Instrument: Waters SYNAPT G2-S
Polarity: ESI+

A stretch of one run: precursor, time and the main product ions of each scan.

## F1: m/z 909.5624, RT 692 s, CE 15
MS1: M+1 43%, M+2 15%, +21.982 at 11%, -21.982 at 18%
Product m/z | relative abundance [%]
--- | ---
50.9817 | 4
119.0929 | 4
265.0206 | 2
265.8647 | 2
269.2323 | 3
283.0253 | 73
284.0273 | 9
284.0318 | 4
342.3237 | 3
454.1043 | 3
484.2874 | 4
562.4510 | 3
571.7432 | 3
577.7621 | 4
607.5723 | 2
609.5628 | 3
627.5379 | 7
627.5508 | 6
628.5609 | 3
649.5196 | 11
649.5342 | 11
650.5331 | 12
651.2701 | 3
651.5391 | 3
651.5502 | 4
886.6920 | 2
901.9295 | 4
909.5645 | 100

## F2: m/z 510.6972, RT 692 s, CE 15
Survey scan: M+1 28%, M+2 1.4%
Product m/z | relative abundance [%]
--- | ---
118.9574 | 33
133.0527 | 30
136.0650 | 64
142.0891 | 34
159.0627 | 49
161.9944 | 36
163.9747 | 39
191.1131 | 32
225.7944 | 39
243.1243 | 49
260.8214 | 35
261.1283 | 100
261.1383 | 83
263.1294 | 46
293.0641 | 59
357.8838 | 37
360.1543 | 39
363.1993 | 29
379.2018 | 31
404.1703 | 31
415.4963 | 36
440.1143 | 40
441.2078 | 34
445.2776 | 29
449.0554 | 29
484.4406 | 46
500.1703 | 29
506.4785 | 28

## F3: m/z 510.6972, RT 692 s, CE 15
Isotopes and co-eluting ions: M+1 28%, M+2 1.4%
Product m/z | relative abundance [%]
--- | ---
73.0420 | 9
113.0629 | 12
130.0909 | 17
136.0650 | 71
137.0209 | 10
137.0673 | 9
148.1207 | 11
166.0937 | 10
192.0513 | 26
238.9872 | 10
243.1234 | 9
256.2356 | 12
261.1303 | 100
262.1278 | 11
262.1375 | 18
262.1836 | 19
307.7110 | 10
328.7723 | 9
334.7996 | 10
343.0609 | 11
369.7032 | 13
371.2807 | 9
403.9644 | 16
421.0660 | 16
428.0433 | 17
450.9755 | 9
485.9077 | 12
497.3781 | 12

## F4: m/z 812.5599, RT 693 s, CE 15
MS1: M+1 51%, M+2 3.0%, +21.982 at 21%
Product m/z | relative abundance [%]
--- | ---
143.1541 | 8
176.2243 | 5
189.1696 | 4
230.2081 | 4
243.9686 | 4
274.2881 | 5
341.3058 | 11
341.3139 | 24
366.0731 | 5
370.9880 | 5
374.0336 | 5
427.0873 | 11
430.4548 | 4
435.2414 | 9
461.5178 | 6
497.8365 | 5
509.5179 | 4
594.9142 | 9
598.6312 | 7
627.5474 | 100
628.5518 | 50
629.5618 | 10
630.6585 | 5
676.1418 | 4
694.7190 | 6
723.7087 | 8
748.0442 | 5
794.2042 | 6

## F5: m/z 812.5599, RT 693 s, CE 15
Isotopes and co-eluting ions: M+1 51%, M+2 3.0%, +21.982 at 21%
Product m/z | relative abundance [%]
--- | ---
81.0704 | 5
103.0391 | 5
109.1047 | 5
177.0541 | 6
177.1700 | 8
203.1818 | 7
248.7447 | 11
269.2323 | 7
341.3093 | 21
346.3323 | 5
367.9181 | 5
436.1000 | 6
438.6538 | 6
466.0960 | 5
579.2977 | 5
594.3814 | 7
598.3683 | 5
627.5473 | 100
628.5482 | 64
629.5486 | 9
629.5602 | 18
631.2123 | 6
640.6025 | 5
690.0485 | 7
764.8250 | 7
788.2368 | 5
808.5510 | 5
812.5580 | 7

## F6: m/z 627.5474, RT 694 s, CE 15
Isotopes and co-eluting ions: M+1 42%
Product m/z | relative abundance [%]
--- | ---
79.0557 | 2
91.0567 | 4
93.0720 | 1
95.0877 | 4
97.1022 | 2
105.0719 | 4
119.0874 | 4
121.1051 | 2
129.0738 | 2
131.0870 | 2
133.1031 | 3
147.1200 | 2
171.1209 | 2
172.1243 | 2
175.1508 | 1
199.1507 | 1
203.1832 | 6
269.2323 | 2
333.7612 | 1
341.3127 | 40
341.8399 | 1
342.3127 | 6
343.3180 | 2
395.3253 | 2
445.9763 | 1
575.1331 | 1
602.6797 | 1
627.5472 | 100

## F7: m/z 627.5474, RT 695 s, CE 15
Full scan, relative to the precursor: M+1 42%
Product m/z | relative abundance [%]
--- | ---
67.0554 | 1
81.0715 | 4
91.0563 | 5
95.0882 | 3
97.1028 | 2
105.0733 | 4
109.1037 | 4
119.0880 | 3
129.0739 | 2
131.0882 | 2
133.1050 | 3
145.1051 | 3
147.1177 | 1
157.1034 | 2
199.1547 | 2
203.1816 | 3
269.2334 | 2
318.2369 | 2
339.2960 | 1
341.3130 | 41
342.3174 | 10
395.3191 | 2
395.3283 | 2
410.9383 | 1
627.5468 | 100

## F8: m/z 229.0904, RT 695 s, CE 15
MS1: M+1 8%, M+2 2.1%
Product m/z | relative abundance [%]
--- | ---
51.9820 | 9
51.9865 | 11
60.9698 | 14
65.9440 | 9
66.9310 | 10
67.9757 | 16
71.0754 | 11
80.0273 | 10
82.0801 | 13
85.9124 | 13
95.0505 | 47
105.0366 | 9
105.0761 | 15
109.0259 | 9
116.0737 | 9
140.9563 | 17
150.1587 | 18
151.0410 | 100
152.0430 | 15
164.1107 | 11
174.8811 | 16
177.1472 | 11
183.8714 | 20
203.7608 | 14
217.0538 | 10
217.8779 | 10
222.2713 | 13
224.0805 | 10

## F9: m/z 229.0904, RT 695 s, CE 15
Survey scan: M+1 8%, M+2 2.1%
Product m/z | relative abundance [%]
--- | ---
93.0336 | 4
95.0533 | 6
140.8530 | 3
141.0710 | 4
151.0428 | 100
158.0975 | 5
161.1037 | 4
163.9789 | 7
173.0826 | 5
173.0981 | 4
181.8055 | 5
194.2191 | 5
200.1806 | 5
209.8983 | 3
213.1529 | 4
213.7553 | 4
224.9242 | 3
229.0914 | 14

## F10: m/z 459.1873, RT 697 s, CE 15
Product m/z | relative abundance [%]
--- | ---
75.1040 | 25
139.1628 | 29
156.8134 | 31
186.2389 | 25
211.8009 | 39
225.8797 | 29
228.0810 | 25
230.2637 | 25
235.8391 | 31
242.0415 | 26
251.0018 | 43
251.2440 | 27
253.1939 | 60
273.3397 | 22
303.7207 | 35
304.0598 | 32
313.1381 | 26
319.3145 | 23
322.7683 | 24
330.2541 | 36
341.4055 | 22
341.9775 | 27
343.1370 | 27
372.2123 | 35
379.7503 | 23
400.4296 | 22
443.3193 | 23
459.1874 | 100

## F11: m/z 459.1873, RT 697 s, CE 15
Product m/z | relative abundance [%]
--- | ---
73.0476 | 7
83.0881 | 12
86.0588 | 6
127.8393 | 18
136.0649 | 10
137.8665 | 14
149.0388 | 8
153.9385 | 17
157.0533 | 15
164.0272 | 10
168.1393 | 6
225.0855 | 7
302.7086 | 9
328.3527 | 8
363.1620 | 7
369.9991 | 7
371.8229 | 9
374.1563 | 11
376.7185 | 8
391.2663 | 9
394.4774 | 10
406.9694 | 14
410.8193 | 9
418.3347 | 7
443.3248 | 13
444.3303 | 11
451.7691 | 7
459.1893 | 100

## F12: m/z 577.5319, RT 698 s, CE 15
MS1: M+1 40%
Product m/z | relative abundance [%]
--- | ---
98.9869 | 5
111.9861 | 7
188.7951 | 6
193.1400 | 5
229.1897 | 5
256.1815 | 5
265.2583 | 9
267.8389 | 7
311.7670 | 7
319.6818 | 5
320.0284 | 9
323.3811 | 7
340.2255 | 5
373.1002 | 10
379.2331 | 6
416.0610 | 8
443.4615 | 5
472.5090 | 8
481.4904 | 5
498.6713 | 8
506.9887 | 5
509.5180 | 6
511.5010 | 5
543.0033 | 6
548.3846 | 7
555.1776 | 5
568.3631 | 7
577.5307 | 100

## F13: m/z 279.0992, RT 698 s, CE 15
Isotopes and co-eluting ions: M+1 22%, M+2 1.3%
Product m/z | relative abundance [%]
--- | ---
66.0328 | 5
87.0831 | 5
93.9078 | 5
108.0582 | 3
128.0681 | 5
133.0249 | 4
134.0974 | 7
157.0252 | 4
157.1036 | 4
171.0430 | 11
173.0539 | 16
173.9497 | 4
178.0837 | 3
183.0429 | 6
199.7722 | 4
201.0518 | 100
202.0521 | 7
203.0584 | 9
223.2073 | 6
225.1545 | 4
234.8525 | 6
253.2884 | 3
279.1006 | 49

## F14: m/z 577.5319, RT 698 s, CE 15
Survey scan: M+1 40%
Product m/z | relative abundance [%]
--- | ---
70.0808 | 6
81.0739 | 2
121.1035 | 4
124.1242 | 3
129.8477 | 3
152.1556 | 7
192.1904 | 4
235.7841 | 5
247.0988 | 3
248.8410 | 3
264.2644 | 3
273.0255 | 2
282.2887 | 4
323.0884 | 3
326.1227 | 2
344.7252 | 5
349.1551 | 3
371.0258 | 3
371.2489 | 3
377.1557 | 2
413.2968 | 2
441.3700 | 5
458.1136 | 3
471.1995 | 3
549.6229 | 4
559.9442 | 3
560.5094 | 2
577.5317 | 100

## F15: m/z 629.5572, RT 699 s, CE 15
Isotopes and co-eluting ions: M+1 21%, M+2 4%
Product m/z | relative abundance [%]
--- | ---
79.0551 | 7
95.0883 | 7
105.0737 | 8
131.0883 | 8
133.1032 | 6
143.0877 | 6
161.8287 | 6
171.1214 | 5
204.1858 | 6
239.2506 | 6
270.2347 | 7
286.7767 | 4
286.9692 | 4
305.8152 | 4
341.3138 | 43
342.3101 | 11
342.3192 | 9
343.3116 | 5
398.0478 | 4
410.3773 | 5
421.1671 | 4
424.4658 | 5
541.2669 | 5
600.5889 | 4
621.8559 | 5
622.6088 | 4
629.5506 | 36
629.5616 | 100

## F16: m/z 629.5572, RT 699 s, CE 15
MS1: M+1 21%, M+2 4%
Product m/z | relative abundance [%]
--- | ---
67.0564 | 5
69.0708 | 6
79.0565 | 4
82.0746 | 3
91.0582 | 4
93.0722 | 5
105.0728 | 5
105.0759 | 3
107.0883 | 5
117.0725 | 5
119.0887 | 4
133.1047 | 8
135.1229 | 5
145.1048 | 3
147.1173 | 3
172.1262 | 4
191.9255 | 3
228.1650 | 4
269.2318 | 3
341.3113 | 29
342.3149 | 22
361.2859 | 3
361.8325 | 3
395.3232 | 3
396.3209 | 3
407.4126 | 4
484.5386 | 3
629.5615 | 100

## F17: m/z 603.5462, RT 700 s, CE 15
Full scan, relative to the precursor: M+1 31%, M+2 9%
Product m/z | relative abundance [%]
--- | ---
72.0434 | 4
83.9429 | 4
98.9883 | 5
99.0407 | 6
106.9625 | 6
123.1178 | 4
257.1960 | 4
294.8766 | 4
308.0851 | 6
347.0910 | 5
347.9568 | 6
387.4169 | 4
403.8826 | 4
421.1143 | 5
429.1299 | 4
450.7970 | 5
460.2665 | 4
461.1200 | 5
463.8173 | 4
492.2561 | 4
505.2054 | 5
522.6476 | 5
525.1880 | 6
525.9011 | 4
556.8261 | 4
571.1220 | 4
588.3615 | 4
603.5469 | 100

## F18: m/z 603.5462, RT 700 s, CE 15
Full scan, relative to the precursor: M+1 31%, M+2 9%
Product m/z | relative abundance [%]
--- | ---
81.9465 | 5
112.1240 | 3
151.1514 | 2
164.1530 | 3
165.0602 | 2
169.1242 | 4
188.1937 | 2
261.1285 | 2
264.2796 | 2
270.7910 | 2
322.2779 | 2
377.2065 | 2
383.9131 | 3
410.3830 | 2
414.1825 | 4
438.1720 | 2
457.7303 | 2
462.7330 | 3
493.4869 | 3
515.1961 | 2
517.8718 | 2
519.0714 | 3
558.6031 | 4
563.9480 | 2
585.7183 | 5
592.3475 | 3
594.2267 | 5
603.5471 | 100

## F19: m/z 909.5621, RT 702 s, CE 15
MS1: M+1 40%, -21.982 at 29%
Product m/z | relative abundance [%]
--- | ---
200.7954 | 3
203.0572 | 3
225.2694 | 3
232.9841 | 3
261.0170 | 4
265.0163 | 7
273.2935 | 3
283.0247 | 87
284.0265 | 9
304.1063 | 4
304.9640 | 4
320.4000 | 3
341.3095 | 5
392.1816 | 4
393.1675 | 4
412.8834 | 4
514.2293 | 4
548.6561 | 4
582.8257 | 4
627.5439 | 6
629.5715 | 3
649.5282 | 31
650.5311 | 10
687.0199 | 3
791.0289 | 4
819.2861 | 4
831.0327 | 6
909.5606 | 100

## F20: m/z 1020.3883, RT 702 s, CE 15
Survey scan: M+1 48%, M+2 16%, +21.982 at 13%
Product m/z | relative abundance [%]
--- | ---
136.0656 | 9
137.0690 | 4
159.0604 | 5
261.1311 | 6
323.9161 | 3
337.9944 | 5
409.3117 | 3
410.0300 | 9
411.0335 | 3
411.3167 | 6
414.3058 | 4
428.0460 | 38
429.0409 | 6
440.8010 | 4
456.1428 | 5
510.2211 | 3
513.3803 | 100
514.3821 | 34
514.3983 | 7
515.3826 | 9
535.8359 | 3
611.3599 | 5
638.9996 | 4
902.4755 | 5
911.1413 | 4
924.6157 | 5
1020.3753 | 26
1020.3911 | 56

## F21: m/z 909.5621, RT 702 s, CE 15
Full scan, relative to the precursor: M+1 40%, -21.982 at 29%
Product m/z | relative abundance [%]
--- | ---
203.0547 | 9
281.9990 | 2
283.0237 | 70
284.0274 | 7
284.0327 | 2
432.6823 | 2
443.1952 | 3
444.2576 | 3
521.6448 | 2
527.3673 | 3
619.2690 | 2
623.3393 | 3
628.5513 | 5
649.5191 | 6
649.5364 | 26
650.5289 | 9
650.5403 | 7
651.5377 | 2
820.0073 | 7
909.5650 | 100

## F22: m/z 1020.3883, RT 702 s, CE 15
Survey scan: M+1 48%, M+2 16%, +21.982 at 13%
Product m/z | relative abundance [%]
--- | ---
136.0631 | 9
184.1014 | 3
411.0319 | 5
411.3132 | 8
412.3137 | 4
428.0459 | 21
513.3821 | 100
514.3870 | 23
515.3851 | 14
596.5839 | 4
909.5651 | 3
1020.3881 | 41

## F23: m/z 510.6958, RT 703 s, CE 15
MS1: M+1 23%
Product m/z | relative abundance [%]
--- | ---
106.0535 | 41
124.9241 | 22
136.0633 | 30
142.0884 | 17
159.0630 | 16
174.1204 | 17
175.2221 | 16
178.1065 | 18
217.8403 | 21
243.1250 | 26
245.0738 | 29
261.1327 | 100
277.8315 | 18
278.2285 | 21
303.3061 | 24
338.1553 | 19
352.9774 | 18
370.0944 | 25
384.9543 | 17
397.0027 | 18
418.6583 | 23
421.6894 | 18
442.3604 | 17
445.4388 | 16
453.2575 | 17
475.7214 | 19
479.7910 | 25
482.7732 | 22

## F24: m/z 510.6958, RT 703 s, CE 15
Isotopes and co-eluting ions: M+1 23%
Product m/z | relative abundance [%]
--- | ---
79.0564 | 15
93.0378 | 21
95.0511 | 12
132.0059 | 18
136.0652 | 94
142.0916 | 23
205.8995 | 13
222.1958 | 16
233.1375 | 23
244.1246 | 35
261.1340 | 100
291.3049 | 13
300.1235 | 18
329.1250 | 14
330.0690 | 19
333.0503 | 13
370.6587 | 19
376.9987 | 17
379.8650 | 21
410.0287 | 23
410.0373 | 17
410.8565 | 17
459.6992 | 14
468.2643 | 14
469.0927 | 13
475.1702 | 15
483.4978 | 24
502.9898 | 25

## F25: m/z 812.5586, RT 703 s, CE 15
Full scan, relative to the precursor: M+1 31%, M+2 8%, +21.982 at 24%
Product m/z | relative abundance [%]
--- | ---
70.0692 | 8
81.0723 | 15
83.9873 | 10
153.0766 | 15
171.1768 | 9
184.1272 | 9
191.1015 | 13
248.8797 | 8
260.1977 | 11
269.2357 | 8
341.3115 | 49
413.4499 | 13
424.2031 | 8
491.8260 | 10
556.4308 | 10
627.5458 | 100
628.5484 | 58
629.5662 | 19
645.0246 | 9
652.3867 | 9
683.3967 | 9
706.5026 | 8
716.4601 | 9
720.4410 | 8
730.1200 | 9
739.0699 | 8
799.0412 | 8
812.5688 | 14

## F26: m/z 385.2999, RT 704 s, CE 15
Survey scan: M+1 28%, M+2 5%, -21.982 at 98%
Product m/z | relative abundance [%]
--- | ---
71.9389 | 5
73.1065 | 14
115.0597 | 10
137.0622 | 15
140.0256 | 8
149.1422 | 6
155.0743 | 11
157.1051 | 10
158.1244 | 8
160.0618 | 5
160.8572 | 7
175.0202 | 5
176.9610 | 7
176.9987 | 10
183.1608 | 8
242.1311 | 6
255.0298 | 6
263.1404 | 21
281.2300 | 7
287.2663 | 12
314.7608 | 5
325.9583 | 5
326.2173 | 6
339.4008 | 7
349.2124 | 7
370.7819 | 5
371.3124 | 7
385.3008 | 100

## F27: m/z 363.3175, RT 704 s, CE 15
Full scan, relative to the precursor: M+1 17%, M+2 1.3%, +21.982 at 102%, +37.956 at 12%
Product m/z | relative abundance [%]
--- | ---
135.1152 | 24
165.9716 | 21
172.0519 | 74
185.0437 | 46
188.7879 | 29
195.1286 | 51
195.9476 | 100
207.9382 | 24
262.2174 | 29
270.2518 | 26
279.2198 | 24
301.1122 | 29
324.2120 | 33
345.1603 | 46
345.1928 | 46
348.2451 | 24

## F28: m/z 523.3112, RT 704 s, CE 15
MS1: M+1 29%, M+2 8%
Product m/z | relative abundance [%]
--- | ---
385.3007 | 100
386.3028 | 26
386.3100 | 8
386.3552 | 4
394.0252 | 5
400.0435 | 4
405.6634 | 4
478.6600 | 7
523.3183 | 5

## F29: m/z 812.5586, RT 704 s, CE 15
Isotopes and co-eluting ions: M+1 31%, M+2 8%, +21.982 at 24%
Product m/z | relative abundance [%]
--- | ---
105.0740 | 4
122.9830 | 4
147.1206 | 3
173.0297 | 3
269.2258 | 4
338.2924 | 7
341.3112 | 36
341.3720 | 3
342.3156 | 5
342.6992 | 4
354.3116 | 6
374.2812 | 7
385.2113 | 3
609.4984 | 4
627.5450 | 100
628.5513 | 47
629.5598 | 28
630.5569 | 5
632.2006 | 5
812.5659 | 8

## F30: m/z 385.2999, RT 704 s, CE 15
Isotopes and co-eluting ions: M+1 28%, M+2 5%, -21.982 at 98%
Product m/z | relative abundance [%]
--- | ---
60.9107 | 15
85.8922 | 7
114.0357 | 17
119.0388 | 11
136.0696 | 20
137.0689 | 17
158.0733 | 7
221.1159 | 27
227.1172 | 10
235.1056 | 14
242.0988 | 8
255.1798 | 12
284.1000 | 15
284.1825 | 7
304.2075 | 11
385.3021 | 100

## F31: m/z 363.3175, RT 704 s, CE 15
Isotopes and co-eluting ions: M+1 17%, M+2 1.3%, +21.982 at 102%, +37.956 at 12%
Product m/z | relative abundance [%]
--- | ---
71.9046 | 22
122.0728 | 100
126.0554 | 25
135.0686 | 16
144.0720 | 43
180.0798 | 25
187.9761 | 21
215.0113 | 15
264.2367 | 27
288.1849 | 47
307.2267 | 60
345.2870 | 17
346.2248 | 55

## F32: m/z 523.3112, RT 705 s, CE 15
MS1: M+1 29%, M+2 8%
Product m/z | relative abundance [%]
--- | ---
209.0854 | 3
245.1030 | 3
385.3009 | 100
386.3021 | 11
386.3110 | 10
395.1586 | 4

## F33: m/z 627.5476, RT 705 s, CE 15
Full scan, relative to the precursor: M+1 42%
Product m/z | relative abundance [%]
--- | ---
91.0563 | 6
93.0721 | 2
95.0878 | 3
105.0726 | 5
109.1052 | 2
119.0876 | 3
129.0730 | 2
131.0879 | 2
133.1035 | 4
145.1044 | 2
171.1223 | 2
203.1824 | 3
269.2351 | 2
270.2370 | 2
341.3122 | 50
342.3145 | 10
395.3220 | 3
627.5456 | 100

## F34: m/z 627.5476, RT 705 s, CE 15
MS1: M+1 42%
Product m/z | relative abundance [%]
--- | ---
91.0567 | 6
93.0718 | 2
95.0881 | 2
109.1035 | 2
117.0719 | 1
131.0897 | 2
133.1040 | 2
133.1074 | 2
145.1043 | 2
157.1034 | 2
161.1357 | 3
171.1189 | 1
203.1827 | 3
269.2332 | 2
341.3117 | 46
342.3134 | 10
395.3230 | 2
627.5457 | 100

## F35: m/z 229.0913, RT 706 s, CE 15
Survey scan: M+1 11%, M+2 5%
Product m/z | relative abundance [%]
--- | ---
60.0833 | 14
62.0653 | 15
63.9788 | 17
67.0616 | 21
77.9081 | 15
84.1083 | 15
87.8645 | 14
88.0100 | 18
88.9495 | 19
102.9324 | 18
119.0537 | 16
123.0492 | 16
125.9063 | 19
137.0616 | 20
137.0846 | 14
143.1684 | 28
149.1158 | 19
151.0423 | 100
151.1388 | 19
152.0467 | 36
164.0320 | 24
182.0737 | 16
196.0098 | 33
200.9963 | 15
202.9997 | 23
205.2491 | 25
217.9327 | 21
225.0921 | 22

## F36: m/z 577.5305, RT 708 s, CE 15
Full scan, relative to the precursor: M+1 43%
Product m/z | relative abundance [%]
--- | ---
55.0259 | 10
82.0207 | 8
132.9203 | 6
178.2299 | 7
193.7697 | 9
266.2589 | 10
282.9477 | 9
289.3091 | 6
317.2199 | 7
326.2832 | 6
332.7632 | 7
334.6759 | 9
373.0941 | 6
379.3745 | 7
392.1972 | 12
437.3004 | 6
447.5292 | 10
455.3051 | 7
477.7208 | 7
491.1080 | 8
516.6290 | 6
522.4879 | 8
534.8256 | 8
535.7708 | 10
536.0385 | 6
549.9615 | 9
551.6909 | 7
577.5272 | 100

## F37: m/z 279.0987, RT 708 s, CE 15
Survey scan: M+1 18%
Product m/z | relative abundance [%]
--- | ---
95.0073 | 10
106.0692 | 5
121.0294 | 3
123.0026 | 4
128.0656 | 4
129.0766 | 11
133.0229 | 4
133.9010 | 4
146.9165 | 13
149.0208 | 4
173.0535 | 13
179.0844 | 7
183.0378 | 5
194.0767 | 3
201.0519 | 100
252.0956 | 3
258.0622 | 3
264.1572 | 3
279.0995 | 25

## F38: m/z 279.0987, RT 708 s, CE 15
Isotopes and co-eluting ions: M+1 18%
Product m/z | relative abundance [%]
--- | ---
78.0450 | 4
81.0732 | 3
95.0043 | 5
95.0879 | 3
117.0813 | 4
126.0628 | 6
128.0631 | 3
130.0682 | 5
149.0302 | 10
171.0409 | 9
172.0443 | 4
173.0553 | 12
183.0435 | 7
193.9043 | 5
194.1850 | 5
201.0513 | 100
202.0552 | 6
213.8405 | 6
218.0746 | 4
234.2049 | 4
279.0971 | 46

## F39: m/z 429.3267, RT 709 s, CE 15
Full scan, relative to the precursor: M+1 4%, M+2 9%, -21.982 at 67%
Product m/z | relative abundance [%]
--- | ---
110.8880 | 6
140.1353 | 7
171.1264 | 6
177.8460 | 28
186.8156 | 6
191.1485 | 6
192.0750 | 6
203.8768 | 8
206.8774 | 6
212.1191 | 6
213.0400 | 9
222.8143 | 8
242.2535 | 7
245.8641 | 6
256.0167 | 6
267.7875 | 8
269.1010 | 9
281.7181 | 6
306.2082 | 8
339.3178 | 12
340.9633 | 6
350.6852 | 11
367.9830 | 6
369.7969 | 6
382.3428 | 9
384.0773 | 7
388.9112 | 7
429.3273 | 100

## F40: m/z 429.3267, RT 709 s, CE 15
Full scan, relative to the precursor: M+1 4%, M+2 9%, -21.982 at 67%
Product m/z | relative abundance [%]
--- | ---
107.0868 | 4
108.9839 | 4
136.0656 | 6
148.1701 | 2
151.1152 | 4
197.8545 | 2
231.0732 | 3
244.7585 | 2
246.9988 | 3
275.3061 | 4
296.1457 | 2
297.2500 | 2
298.8435 | 3
308.2792 | 2
311.2966 | 3
324.3368 | 4
328.2178 | 3
338.1367 | 4
340.0590 | 9
342.2768 | 5
357.6993 | 4
371.1733 | 3
374.8679 | 2
389.2112 | 2
392.3993 | 5
393.1838 | 2
402.7270 | 4
429.3282 | 100

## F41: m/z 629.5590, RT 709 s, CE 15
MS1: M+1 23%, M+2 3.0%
Product m/z | relative abundance [%]
--- | ---
53.9410 | 4
77.0403 | 4
79.0559 | 6
91.0554 | 10
92.0586 | 5
98.9036 | 3
107.0900 | 7
110.9432 | 4
119.0894 | 5
161.1369 | 7
171.1224 | 6
269.2324 | 6
341.3100 | 19
342.3098 | 11
342.3169 | 27
343.1202 | 3
343.3115 | 5
343.3215 | 7
383.8126 | 4
419.4151 | 4
501.2034 | 4
502.3409 | 3
527.9153 | 6
545.8184 | 4
547.7008 | 4
613.5592 | 6
622.1358 | 3
629.5577 | 100

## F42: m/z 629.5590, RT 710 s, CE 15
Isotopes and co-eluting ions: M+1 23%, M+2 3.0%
Product m/z | relative abundance [%]
--- | ---
67.0562 | 3
79.0563 | 2
91.0547 | 3
92.0599 | 2
105.0732 | 4
106.0782 | 2
109.1034 | 5
121.1028 | 2
133.1044 | 5
162.1399 | 3
246.7582 | 2
269.2352 | 2
270.2386 | 2
282.0934 | 2
289.2615 | 3
296.0309 | 2
304.1719 | 2
341.3130 | 16
342.3177 | 19
343.3215 | 5
380.0515 | 4
397.3364 | 2
447.2835 | 3
504.1691 | 3
533.1932 | 2
560.3477 | 2
563.1629 | 2
629.5594 | 100

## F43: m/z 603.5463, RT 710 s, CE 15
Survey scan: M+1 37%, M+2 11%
Product m/z | relative abundance [%]
--- | ---
57.0276 | 4
62.9445 | 3
72.9999 | 3
82.0751 | 3
95.0864 | 6
107.0904 | 3
109.1031 | 4
117.0567 | 3
137.8781 | 3
137.9807 | 3
175.1505 | 3
196.0012 | 3
212.1160 | 3
269.2293 | 5
281.9708 | 3
310.2464 | 3
419.3729 | 4
463.9375 | 3
473.3813 | 3
477.4938 | 5
509.4355 | 4
516.1941 | 3
520.4120 | 3
570.4728 | 3
576.6688 | 3
576.7575 | 4
592.7906 | 3
603.5448 | 100

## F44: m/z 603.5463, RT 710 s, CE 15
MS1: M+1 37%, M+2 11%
Product m/z | relative abundance [%]
--- | ---
67.0564 | 4
81.0707 | 2
95.0886 | 3
97.0654 | 4
111.0821 | 2
161.1454 | 3
175.1521 | 5
234.2342 | 2
267.2675 | 2
287.2524 | 3
317.1623 | 3
319.2693 | 2
341.3116 | 3
366.1083 | 3
399.0645 | 3
436.8669 | 3
438.8921 | 3
480.2600 | 2
485.4838 | 3
495.1192 | 3
516.1933 | 3
522.9481 | 2
529.1077 | 3
536.2763 | 2
547.7912 | 2
563.4575 | 2
587.2523 | 2
603.5452 | 100

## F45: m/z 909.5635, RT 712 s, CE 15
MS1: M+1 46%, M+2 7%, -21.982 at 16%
Product m/z | relative abundance [%]
--- | ---
94.0291 | 3
120.9680 | 3
173.8061 | 3
214.1639 | 3
257.1998 | 4
265.0114 | 3
283.0248 | 93
335.8525 | 4
341.3144 | 7
342.3177 | 4
348.1814 | 3
463.4532 | 3
469.0680 | 4
593.8275 | 3
599.2643 | 3
605.3140 | 4
627.5482 | 8
628.5443 | 6
649.5287 | 36
650.5308 | 14
650.5474 | 3
651.5446 | 11
659.0435 | 4
810.5389 | 3
864.5214 | 4
869.5885 | 3
874.9442 | 4
909.5651 | 100

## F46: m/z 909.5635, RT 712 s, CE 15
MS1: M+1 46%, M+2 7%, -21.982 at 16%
Product m/z | relative abundance [%]
--- | ---
203.0567 | 4
238.0236 | 4
265.0160 | 3
273.1915 | 2
282.7823 | 3
283.0244 | 71
341.3125 | 5
341.3272 | 2
391.4560 | 2
421.7555 | 2
627.5472 | 6
627.5605 | 3
628.5573 | 3
649.5268 | 28
650.5347 | 14
651.5342 | 6
651.5529 | 2
667.5430 | 3
909.5657 | 100

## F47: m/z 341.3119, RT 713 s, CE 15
Product m/z | relative abundance [%]
--- | ---
83.0641 | 18
85.9873 | 22
96.9296 | 21
113.0852 | 26
116.8723 | 20
123.1046 | 22
125.9879 | 15
128.9771 | 15
132.9681 | 15
135.1192 | 14
156.2019 | 15
175.7978 | 19
190.2239 | 17
221.9420 | 15
230.1934 | 20
234.2332 | 35
240.2381 | 100
243.7680 | 28
243.9728 | 14
256.7592 | 16
266.2890 | 25
277.7458 | 27
299.8508 | 17
304.9141 | 17
317.1466 | 16
321.7214 | 18
327.0468 | 14
335.8108 | 19

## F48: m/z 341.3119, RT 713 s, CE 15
Product m/z | relative abundance [%]
--- | ---
62.9770 | 9
67.9074 | 6
68.9650 | 15
79.9867 | 6
112.0777 | 11
114.0965 | 17
117.0623 | 6
122.0631 | 8
126.0946 | 8
146.0858 | 25
166.1627 | 6
172.0884 | 9
192.0445 | 8
211.9729 | 23
228.1692 | 5
234.1163 | 8
237.0952 | 16
240.2382 | 100
243.1848 | 9
251.7144 | 9
283.1036 | 8
289.8625 | 19
323.2281 | 23
326.1225 | 11
328.2375 | 6
334.2499 | 6
339.1105 | 11
341.3073 | 7

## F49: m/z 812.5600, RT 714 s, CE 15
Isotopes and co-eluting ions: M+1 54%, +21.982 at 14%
Product m/z | relative abundance [%]
--- | ---
89.0748 | 3
99.0956 | 4
109.1041 | 4
203.1830 | 5
291.7056 | 5
297.9350 | 4
308.9373 | 7
341.3105 | 22
342.3117 | 8
458.4293 | 5
483.1275 | 4
544.7573 | 4
548.7305 | 6
580.2234 | 4
594.8182 | 4
598.1520 | 4
627.5494 | 100
628.5496 | 47
629.5487 | 6
629.5630 | 6
630.5623 | 4
727.0856 | 8
750.2277 | 5
759.4624 | 5
789.7444 | 4
809.1270 | 4
812.5562 | 5
812.5676 | 17

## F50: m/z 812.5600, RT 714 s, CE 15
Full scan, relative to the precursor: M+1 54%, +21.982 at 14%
Product m/z | relative abundance [%]
--- | ---
67.0549 | 4
107.0892 | 4
133.1055 | 4
240.8727 | 3
269.2260 | 5
341.3138 | 25
342.3143 | 8
347.7843 | 4
374.2770 | 4
413.7556 | 3
423.2805 | 6
487.5855 | 5
493.8504 | 4
608.8817 | 7
615.6187 | 4
627.5388 | 33
627.5505 | 100
627.6413 | 5
628.5201 | 3
628.5541 | 47
629.5566 | 43
630.5413 | 4
630.5582 | 9
646.6095 | 5
701.8974 | 5
756.5352 | 3
763.8537 | 4
812.5633 | 8

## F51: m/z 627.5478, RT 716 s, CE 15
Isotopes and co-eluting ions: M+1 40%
Product m/z | relative abundance [%]
--- | ---
67.0561 | 2
81.0717 | 2
91.0562 | 2
93.0729 | 2
95.0893 | 2
105.0728 | 4
109.1040 | 3
119.0895 | 4
129.0735 | 3
131.0869 | 2
133.1042 | 4
145.1044 | 2
163.1535 | 2
171.1201 | 3
203.1826 | 4
269.2336 | 3
341.3125 | 47
342.3152 | 10
343.3193 | 2
395.3229 | 4
627.5477 | 100
